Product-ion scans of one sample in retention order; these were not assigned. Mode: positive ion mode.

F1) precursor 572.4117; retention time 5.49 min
59.0563 (2), 103.0802 (15), 104.0839 (2), 117.0962 (6), 131.0749 (100), 132.0785 (5), 142.9444 (3), 149.0655 (1), 175.1368 (4), 180.1026 (1), 189.1156 (7), 233.1777 (2), 247.1560 (4), 251.1833 (2), 276.2078 (1), 293.2141 (1), 305.1924 (3), 331.2250 (1), 444.2474 (2), 445.2412 (2), 453.2649 (2), 454.2779 (1), 470.2609 (1), 471.2819 (3), 472.2873 (2), 477.2926 (1), 489.2902 (3), 490.2921 (2), 492.2881 (1), 492.3329 (4), 493.3439 (2), 505.2193 (1), 505.3365 (61), 555.3732 (2), 569.3197 (1), 570.3215 (2)

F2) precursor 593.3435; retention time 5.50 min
124.0804 (6), 164.0742 (1), 180.1058 (100), 181.1092 (12), 182.1122 (1), 238.0892 (1), 303.1733 (71), 304.1760 (15), 305.1799 (2), 343.1679 (16), 344.1746 (11), 345.1784 (2), 468.2511 (15), 469.2542 (4)

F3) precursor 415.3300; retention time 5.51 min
85.0339 (55), 93.0767 (10), 95.0917 (14), 105.0750 (19), 107.0900 (13), 109.1057 (10), 119.0898 (16), 125.1010 (10), 131.0899 (16), 133.1063 (23), 135.1214 (16), 143.0882 (12), 145.1050 (43), 147.1215 (27), 157.1057 (16), 159.1210 (25), 161.1382 (32), 171.1205 (18), 173.1352 (16), 175.1517 (11), 187.1526 (14), 199.1525 (36), 201.1681 (20), 211.1511 (12), 213.1694 (49), 216.1104 (12), 227.1822 (20), 241.1988 (12), 254.2085 (18), 255.2141 (32), 289.2209 (21), 303.2317 (10), 395.2957 (14), 397.3133 (100), 398.3180 (23), 413.3066 (16)

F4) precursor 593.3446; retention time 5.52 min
124.0802 (7), 164.0745 (2), 180.1059 (100), 181.1092 (12), 303.1732 (60), 304.1762 (11), 305.1798 (1), 343.1677 (16), 344.1744 (10), 345.1779 (2), 468.2509 (12), 469.2549 (4)

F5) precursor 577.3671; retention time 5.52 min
505.3358 (100), 506.3391 (27), 507.3426 (5)

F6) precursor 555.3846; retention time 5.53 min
85.0347 (2), 85.0711 (3), 99.0851 (1), 103.0806 (27), 117.0963 (8), 120.0869 (2), 121.1036 (1), 126.0260 (1), 130.0897 (1), 131.0751 (100), 132.0781 (7), 147.1241 (2), 159.1200 (2), 166.0905 (6), 175.1379 (5), 180.1052 (3), 182.0864 (1), 189.1162 (5), 201.1255 (1), 213.1628 (2), 225.1640 (2), 227.1817 (1), 274.1110 (1), 277.0926 (5), 279.2065 (1), 324.2315 (2), 333.2146 (2), 335.2174 (1), 339.2725 (1), 439.3216 (1), 455.3146 (17), 456.3177 (7), 523.3561 (3), 541.3630 (1), 553.2645 (2), 553.3463 (1)

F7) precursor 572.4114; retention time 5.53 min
59.0581 (2), 99.0858 (2), 103.0804 (16), 104.0807 (1), 117.0944 (5), 131.0748 (100), 132.0780 (8), 133.0809 (2), 142.9438 (1), 171.1071 (2), 175.1364 (6), 176.1397 (1), 180.1069 (3), 189.1161 (10), 190.1180 (1), 219.1650 (1), 233.1773 (1), 247.1551 (3), 251.1880 (1), 305.1990 (1), 365.1401 (1), 471.2826 (3), 472.2869 (1), 489.2913 (2), 490.2887 (1), 492.3243 (1), 505.2220 (1), 505.3359 (66), 555.3770 (3), 570.2535 (1), 570.3594 (1)

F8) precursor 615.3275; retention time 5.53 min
131.0744 (6), 146.0626 (7), 148.0772 (2), 162.0588 (4), 180.1054 (5), 190.0877 (4), 202.0874 (47), 203.0916 (5), 281.1658 (4), 303.1765 (2), 313.1547 (100), 314.1012 (1), 314.1584 (19), 315.1679 (3), 325.1553 (58), 326.1578 (11), 327.1633 (3), 347.1263 (1), 366.1600 (1), 367.1653 (4), 368.1646 (1), 446.2466 (1), 490.2323 (9), 491.2351 (2), 492.1224 (1), 492.2518 (1), 613.3609 (1)

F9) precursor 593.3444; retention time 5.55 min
124.0804 (5), 180.1060 (100), 181.1093 (11), 303.1733 (44), 304.1763 (8), 305.1879 (3), 343.1678 (7), 344.1744 (5), 345.1826 (2), 468.2516 (5), 469.2537 (2), 470.2661 (5)

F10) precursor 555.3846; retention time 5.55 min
59.0568 (2), 85.0336 (2), 85.0718 (2), 93.0744 (2), 103.0799 (21), 107.0893 (2), 117.0961 (9), 121.1060 (3), 122.0313 (3), 123.1209 (2), 130.0549 (7), 130.0905 (3), 131.0749 (100), 132.0774 (10), 144.1060 (4), 147.1207 (2), 162.0240 (2), 164.0431 (3), 166.0900 (2), 175.1373 (4), 180.1053 (4), 189.1163 (6), 191.1838 (2), 211.1451 (1), 233.1849 (1), 246.1582 (3), 251.2052 (2), 277.0930 (5), 333.2087 (2), 335.2226 (9), 357.2805 (2), 428.2838 (2), 455.3138 (10), 456.3233 (2), 553.2520 (4), 553.3309 (2)

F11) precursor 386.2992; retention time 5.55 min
67.0620 (9), 81.0753 (22), 83.0907 (16), 85.0339 (14), 93.0745 (4), 95.0905 (100), 96.0936 (9), 97.1074 (13), 107.0883 (4), 109.1059 (72), 110.1097 (7), 121.1054 (6), 123.1213 (36), 124.1247 (4), 133.1057 (4), 144.1064 (29), 145.0524 (6), 146.0607 (4), 157.1059 (4), 165.1680 (61), 166.1720 (7), 173.0995 (4), 183.1779 (63), 184.1821 (8), 189.1675 (4), 197.1372 (4), 207.1775 (5), 229.1119 (18), 230.1154 (7), 231.1288 (12), 327.2226 (6), 349.2792 (4), 350.3068 (5), 367.3052 (5), 367.3353 (4), 369.2464 (4)

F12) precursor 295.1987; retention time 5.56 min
69.0771 (3), 79.0612 (5), 81.0759 (8), 83.0904 (4), 95.0898 (5), 105.0766 (3), 107.0891 (5), 110.0657 (3), 115.0098 (4), 123.0489 (100), 123.1230 (4), 124.0534 (7), 125.0919 (3), 131.0773 (14), 133.0214 (3), 133.1029 (6), 134.0658 (6), 135.1197 (3), 137.0637 (7), 149.0173 (3), 149.0646 (4), 151.1157 (8), 153.0711 (4), 154.0812 (22), 163.0790 (7), 163.1182 (4), 166.0920 (12), 174.0958 (23), 180.1073 (8), 203.1151 (18), 209.0740 (7), 232.1379 (5), 249.1015 (6), 249.1897 (5), 277.1852 (5), 277.2206 (3)

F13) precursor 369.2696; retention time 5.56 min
93.0737 (39), 95.0924 (21), 107.0905 (30), 109.1048 (28), 121.1037 (28), 131.0894 (29), 133.1100 (23), 135.1174 (28), 145.1052 (50), 147.1217 (28), 149.0631 (21), 159.1212 (21), 161.1386 (26), 189.0925 (20), 201.1639 (22), 213.1655 (30), 225.1648 (21), 334.3148 (100), 351.3408 (32), 353.2560 (21), 355.2683 (44), 367.2494 (36)

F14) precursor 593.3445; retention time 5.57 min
124.0803 (6), 166.0907 (1), 180.1060 (100), 181.1093 (11), 303.1733 (52), 304.1765 (10), 305.1844 (2), 343.1678 (9), 344.1748 (6), 345.1813 (2), 468.2512 (7), 469.2546 (2), 470.2662 (3)

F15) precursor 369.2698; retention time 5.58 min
95.0928 (25), 107.0924 (52), 119.0894 (32), 121.1071 (27), 123.1239 (22), 130.0809 (22), 145.1015 (26), 147.1168 (33), 159.1240 (52), 180.1077 (49), 255.2120 (31), 334.3098 (77), 351.3399 (36), 353.2425 (28), 355.2657 (35), 367.2025 (26), 367.2461 (100)

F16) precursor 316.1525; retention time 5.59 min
81.0766 (4), 93.0750 (4), 95.0881 (5), 105.0751 (3), 109.1049 (2), 121.1053 (5), 124.0811 (15), 133.1060 (2), 135.1210 (4), 136.1155 (3), 138.0970 (9), 147.1195 (4), 149.1351 (3), 160.0471 (3), 161.1343 (2), 166.0920 (4), 173.1363 (2), 178.0581 (5), 179.0991 (2), 180.1058 (100), 181.1087 (11), 196.0673 (9), 200.0664 (2), 204.0360 (7), 206.0533 (5), 214.0778 (6), 222.0473 (23), 223.0551 (2), 224.0631 (6), 240.0575 (38), 241.0594 (4), 242.0713 (7), 245.2277 (2), 254.0744 (2), 258.0691 (18), 263.2426 (2)

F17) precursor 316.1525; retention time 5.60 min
81.0749 (4), 83.0893 (6), 93.0758 (5), 95.0917 (11), 97.1064 (4), 105.0750 (6), 107.0893 (6), 109.0724 (4), 109.1068 (6), 119.0886 (5), 121.0922 (9), 124.0806 (20), 135.1227 (8), 138.0963 (9), 147.1233 (6), 178.0579 (6), 180.1061 (100), 181.1120 (10), 196.0697 (8), 204.0365 (11), 206.0514 (8), 210.0483 (4), 214.0802 (8), 222.0475 (34), 224.0621 (9), 240.0565 (35), 242.0730 (11), 258.0676 (22), 300.0627 (4)

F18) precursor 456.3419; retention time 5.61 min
81.0753 (8), 85.0340 (100), 93.0752 (11), 95.0896 (18), 107.0905 (15), 109.1065 (12), 119.0897 (11), 121.1058 (40), 123.1219 (7), 133.1052 (15), 135.1215 (43), 137.1008 (9), 139.1165 (7), 144.1064 (32), 145.1084 (9), 147.1207 (18), 149.1003 (35), 149.1373 (21), 151.1150 (11), 159.1205 (14), 161.1368 (15), 165.1310 (9), 175.1513 (10), 189.1319 (14), 195.1405 (9), 241.1982 (10), 249.2269 (9), 259.2086 (19), 277.2192 (99), 278.2229 (21), 351.2537 (10), 357.2805 (8), 361.2395 (21), 379.2512 (33), 431.2487 (10), 449.2595 (18)

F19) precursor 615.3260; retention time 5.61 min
117.0959 (1), 131.0751 (2), 135.1210 (1), 137.0663 (1), 146.0632 (8), 148.0776 (4), 162.0604 (1), 180.1074 (8), 190.0866 (3), 202.0879 (54), 203.0919 (6), 281.1650 (6), 282.1698 (1), 303.1706 (2), 313.1553 (100), 314.1569 (19), 315.1691 (24), 316.1738 (3), 325.1548 (49), 326.1599 (8), 327.1688 (10), 328.1783 (1), 357.2814 (3), 365.1439 (2), 367.1600 (2), 391.1128 (2), 419.1101 (3), 449.2674 (2), 490.2328 (5), 491.2401 (2), 492.2515 (1), 493.2584 (1), 494.1394 (2), 508.2175 (1), 613.3237 (1), 613.4344 (2)

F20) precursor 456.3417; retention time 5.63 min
81.0755 (9), 85.0339 (100), 86.0376 (6), 93.0751 (9), 95.0910 (13), 107.0901 (12), 109.1056 (10), 119.0902 (9), 121.1060 (37), 125.1006 (6), 133.1054 (15), 135.1211 (31), 144.1068 (35), 145.1067 (7), 147.1210 (13), 149.1002 (52), 149.1366 (17), 151.1155 (9), 159.1210 (10), 161.1370 (13), 163.1167 (8), 165.1315 (8), 175.1521 (9), 189.1315 (17), 203.1461 (6), 231.2131 (6), 241.1966 (8), 249.2267 (9), 259.2081 (17), 277.2195 (67), 278.2226 (12), 351.2541 (17), 361.2397 (16), 362.2426 (6), 379.2498 (19), 380.2540 (6)

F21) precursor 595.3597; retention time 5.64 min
124.0804 (4), 126.0953 (1), 162.0591 (2), 180.1062 (100), 181.1091 (11), 208.0644 (2), 303.1737 (37), 304.1766 (7), 305.1882 (3), 343.1684 (5), 344.1748 (3), 345.1815 (2), 457.2577 (7), 458.2614 (2), 462.2672 (1), 468.2514 (4), 469.2553 (1), 470.2667 (3)

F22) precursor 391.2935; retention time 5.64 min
93.0742 (13), 95.0892 (15), 105.0752 (20), 107.0899 (23), 109.1041 (17), 119.0897 (32), 121.1072 (27), 133.1063 (36), 135.1216 (30), 145.1069 (24), 147.1227 (49), 149.1384 (24), 159.1214 (22), 161.1366 (29), 171.1217 (12), 173.1367 (23), 187.1505 (26), 193.1253 (14), 199.1522 (25), 201.1679 (36), 213.1670 (23), 215.1828 (100), 216.1874 (23), 247.1737 (13), 255.2127 (12), 261.1890 (27), 309.2602 (47), 310.2635 (16), 327.2707 (74), 328.2719 (12), 337.2556 (15), 353.2488 (20), 355.2645 (66), 356.2687 (16), 373.2764 (20), 389.2746 (26)

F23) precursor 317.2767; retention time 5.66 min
67.0605 (17), 69.0764 (47), 79.0605 (33), 81.0758 (69), 83.0922 (45), 91.0579 (24), 93.0739 (32), 95.0903 (100), 97.1068 (61), 105.0727 (18), 107.0905 (48), 109.1055 (90), 111.0849 (24), 119.0905 (53), 121.1054 (91), 123.1215 (46), 125.0992 (15), 133.1057 (62), 135.1208 (84), 137.0644 (17), 137.1017 (27), 137.1359 (24), 139.1143 (15), 147.1214 (67), 149.1373 (43), 151.1156 (22), 161.1374 (44), 163.1525 (25), 165.1342 (14), 175.1523 (42), 180.1058 (19), 231.1797 (18), 245.2300 (20), 249.1884 (30), 263.2409 (32), 281.2528 (21)

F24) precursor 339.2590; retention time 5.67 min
95.0915 (7), 107.0897 (6), 147.1190 (8), 149.1353 (7), 159.1183 (6), 175.1160 (5), 180.1061 (41), 181.1104 (6), 222.0078 (8), 224.0608 (9), 228.0506 (100), 229.0532 (23), 238.0501 (6), 240.0556 (13), 256.0520 (6), 264.0186 (14), 282.0342 (10), 337.2343 (10)

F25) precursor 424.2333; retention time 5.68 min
84.0863 (12), 103.0583 (8), 105.0758 (5), 119.0923 (5), 120.0855 (86), 121.0898 (12), 121.1053 (7), 128.1109 (11), 130.0697 (12), 131.0548 (7), 133.1046 (5), 145.1060 (9), 148.0801 (46), 149.1005 (12), 157.1059 (7), 159.1204 (8), 166.0915 (6), 173.1365 (5), 175.1187 (6), 185.1351 (6), 186.1312 (49), 188.1461 (10), 189.1320 (6), 214.1299 (11), 222.1311 (18), 231.1530 (100), 232.1558 (25), 263.0850 (15), 268.1357 (10), 277.1577 (34), 278.1638 (9), 333.1973 (33), 334.2047 (9), 379.2047 (20), 380.2131 (5), 409.3150 (9)

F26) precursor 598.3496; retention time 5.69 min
124.0805 (2), 126.0273 (2), 126.0944 (1), 135.1189 (1), 146.0648 (29), 147.0682 (4), 159.1221 (3), 162.0591 (100), 163.0627 (10), 180.1058 (72), 181.1084 (11), 188.0751 (2), 190.0536 (50), 191.0558 (6), 208.0641 (65), 209.0676 (8), 213.1682 (2), 227.1469 (2), 303.1734 (17), 304.1779 (6), 305.1817 (2), 319.2464 (2), 337.2535 (10), 338.2596 (3), 345.1830 (3), 353.2488 (2), 355.2658 (11), 356.2714 (4), 373.2785 (2), 457.2591 (4), 462.2705 (10), 463.2686 (3), 470.2674 (4), 471.2652 (3), 541.3490 (2), 595.3518 (2)

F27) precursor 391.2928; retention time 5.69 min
95.0918 (11), 105.0750 (15), 107.0903 (24), 109.1053 (11), 119.0897 (16), 121.1056 (17), 133.1051 (26), 135.1219 (21), 145.1052 (32), 147.1208 (47), 149.1366 (15), 157.1053 (14), 159.1211 (35), 161.1357 (42), 173.1365 (18), 175.1528 (14), 185.1373 (11), 187.1516 (19), 199.1518 (34), 201.1677 (37), 211.1523 (14), 213.1673 (30), 215.1837 (47), 225.1678 (11), 245.1579 (12), 247.1722 (11), 309.2602 (55), 310.2642 (11), 319.2439 (16), 327.2710 (74), 328.2736 (18), 337.2566 (38), 353.2504 (13), 355.2660 (100), 356.2703 (21), 373.2765 (32)

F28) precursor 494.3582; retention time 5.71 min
85.0340 (56), 86.0364 (4), 95.0905 (3), 109.1056 (2), 111.0489 (3), 123.0486 (91), 124.0511 (7), 137.0644 (6), 144.1067 (16), 145.1093 (1), 147.0475 (2), 149.0642 (5), 149.1010 (4), 151.0796 (2), 163.0798 (6), 165.0947 (2), 177.0949 (1), 189.1304 (2), 235.1726 (1), 305.2495 (24), 306.2537 (5), 315.2337 (3), 333.2450 (100), 334.2477 (25), 335.2502 (3), 351.2558 (3), 357.2447 (2), 358.2485 (1), 371.2615 (2), 399.2569 (2), 413.2381 (1), 431.2477 (2), 435.2763 (23), 436.2791 (7), 449.2608 (2), 467.2677 (2)

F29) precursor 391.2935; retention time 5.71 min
95.0900 (12), 105.0752 (15), 107.0904 (15), 109.1059 (13), 119.0904 (14), 121.1057 (14), 131.0898 (11), 133.1055 (35), 135.1219 (17), 145.1049 (29), 147.1207 (35), 149.1368 (16), 157.1054 (11), 159.1217 (61), 160.1237 (10), 161.1370 (34), 173.1366 (18), 175.1519 (11), 185.1360 (13), 187.1525 (15), 199.1517 (24), 201.1673 (21), 213.1679 (23), 215.1825 (28), 245.1573 (9), 309.2604 (25), 319.2455 (10), 327.2708 (39), 335.2382 (9), 337.2554 (29), 338.2589 (9), 353.2499 (12), 355.2657 (100), 356.2687 (29), 371.2592 (9), 373.2746 (25)

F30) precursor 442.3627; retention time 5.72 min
81.0753 (5), 83.0906 (5), 85.0339 (100), 86.0370 (5), 95.0902 (10), 97.1067 (6), 103.0431 (2), 105.0744 (2), 107.0899 (3), 109.1061 (6), 111.1210 (2), 119.0908 (3), 121.1049 (6), 123.1216 (4), 125.1013 (2), 133.1056 (5), 135.1212 (5), 144.1066 (26), 145.1093 (3), 147.1214 (5), 149.1006 (7), 149.1367 (4), 157.0530 (2), 161.1369 (4), 163.1514 (4), 167.1474 (2), 175.1532 (4), 189.1323 (4), 203.1814 (2), 245.2300 (5), 255.1629 (2), 263.2403 (8), 269.1808 (3), 281.2497 (3), 283.1919 (3), 365.2687 (4)

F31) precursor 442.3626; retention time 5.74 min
60.0894 (2), 69.0767 (3), 81.0755 (4), 83.0915 (5), 85.0340 (100), 86.0373 (4), 93.0752 (2), 95.0909 (9), 97.0698 (2), 97.1065 (6), 107.0909 (5), 109.1060 (8), 111.1220 (3), 119.0912 (2), 121.1059 (4), 123.1212 (5), 133.1062 (4), 135.1215 (5), 137.1382 (3), 144.1065 (23), 145.1082 (3), 147.1213 (4), 149.1008 (10), 149.1368 (4), 157.0545 (2), 159.1222 (2), 161.1369 (3), 163.1516 (3), 175.1535 (2), 189.1317 (3), 189.1687 (3), 245.2304 (2), 263.2393 (6), 269.1813 (2), 295.1908 (2), 365.2713 (3)

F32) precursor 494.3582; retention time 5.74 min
85.0338 (56), 86.0362 (3), 95.0916 (3), 109.1051 (4), 111.0483 (3), 121.1053 (4), 123.0489 (91), 123.1215 (3), 124.0523 (10), 126.0255 (4), 135.1200 (3), 137.0638 (5), 144.1068 (19), 145.1061 (4), 147.0502 (3), 147.1215 (3), 149.0632 (3), 149.1007 (14), 151.0814 (4), 163.0813 (7), 165.0950 (11), 177.0938 (3), 179.0726 (3), 189.1312 (6), 203.1477 (3), 215.1468 (3), 305.2499 (32), 306.2584 (6), 333.1815 (3), 333.2458 (100), 334.2488 (26), 351.2589 (3), 371.2614 (3), 435.2759 (23), 436.2784 (6), 449.2573 (2)

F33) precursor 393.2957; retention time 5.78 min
209.1319 (4), 218.1322 (1), 275.1795 (2), 292.2043 (9), 293.1897 (6), 294.1938 (1), 302.1894 (11), 303.1930 (2), 358.2515 (2), 376.2628 (100), 377.2660 (22), 378.2687 (3)

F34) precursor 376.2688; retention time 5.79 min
95.0893 (2), 105.0742 (3), 107.0901 (3), 121.1063 (2), 125.0760 (9), 126.0595 (6), 133.1055 (2), 135.1207 (4), 147.1215 (3), 149.1385 (2), 161.1389 (2), 191.1216 (4), 201.1668 (2), 208.1481 (21), 209.1322 (61), 210.1341 (7), 218.1320 (25), 219.1190 (6), 261.1880 (2), 274.1949 (6), 275.1787 (31), 276.1820 (5), 292.2050 (100), 293.1906 (49), 294.1930 (10), 302.1888 (92), 303.1921 (16), 343.2265 (3), 357.2806 (6), 358.2509 (9), 359.2555 (2)

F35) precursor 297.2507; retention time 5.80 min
67.0601 (13), 69.0768 (11), 79.0596 (25), 81.0752 (67), 83.0914 (19), 85.0701 (8), 91.0592 (11), 93.0751 (47), 95.0908 (100), 97.0698 (12), 97.1063 (18), 105.0746 (21), 107.0899 (52), 109.1057 (64), 119.0900 (23), 121.1055 (44), 123.1222 (20), 125.1010 (12), 131.0891 (19), 133.1048 (30), 135.1212 (60), 137.1362 (12), 145.1057 (27), 147.1209 (25), 149.1373 (23), 151.1159 (28), 153.1315 (10), 159.1212 (12), 161.1370 (24), 163.1160 (13), 173.1355 (14), 179.1462 (8), 243.2135 (9), 261.2237 (14), 277.2180 (10), 279.2338 (36)

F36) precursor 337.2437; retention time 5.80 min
81.0771 (11), 121.1028 (8), 124.1151 (6), 136.0556 (20), 175.1506 (8), 213.0838 (7), 231.0952 (8), 283.0635 (28), 321.2620 (8), 335.2218 (100)

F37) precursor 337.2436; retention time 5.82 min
79.0584 (7), 81.0743 (9), 109.1048 (7), 119.0901 (7), 136.0574 (8), 159.1195 (9), 185.1354 (9), 199.1529 (8), 201.1683 (8), 283.0641 (17), 335.2209 (100)

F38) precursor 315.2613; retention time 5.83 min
67.0600 (13), 79.0588 (14), 81.0756 (70), 82.0790 (10), 83.0918 (7), 85.0700 (8), 91.0593 (15), 93.0752 (32), 95.0909 (100), 97.0694 (12), 97.1056 (13), 105.0751 (23), 107.0903 (49), 108.0954 (7), 109.1060 (71), 119.0901 (17), 121.1062 (48), 123.1206 (31), 131.0901 (12), 133.1048 (23), 135.0845 (8), 135.1218 (46), 137.1360 (9), 145.1069 (15), 147.1216 (28), 149.1010 (8), 149.1361 (18), 151.1149 (10), 155.1107 (19), 159.1203 (16), 161.1366 (31), 173.1234 (16), 175.1526 (14), 179.1467 (14), 261.2249 (22), 279.2347 (26)

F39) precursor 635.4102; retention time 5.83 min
563.3777 (100), 564.3816 (33), 565.3858 (6)

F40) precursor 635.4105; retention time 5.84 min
563.3776 (100), 564.3818 (29), 565.3845 (5)

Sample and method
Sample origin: Mus musculus
Instrument: impact
Sample: treatment: uninfected control; infection phase: post; latitude and longitude as deposited: 32.84 N, 117.26 W; extract: 50% methanol; time: day 35 post-infection; material: feces; method: LC-MS C18 positive ESI, maXis Impact; health: healthy
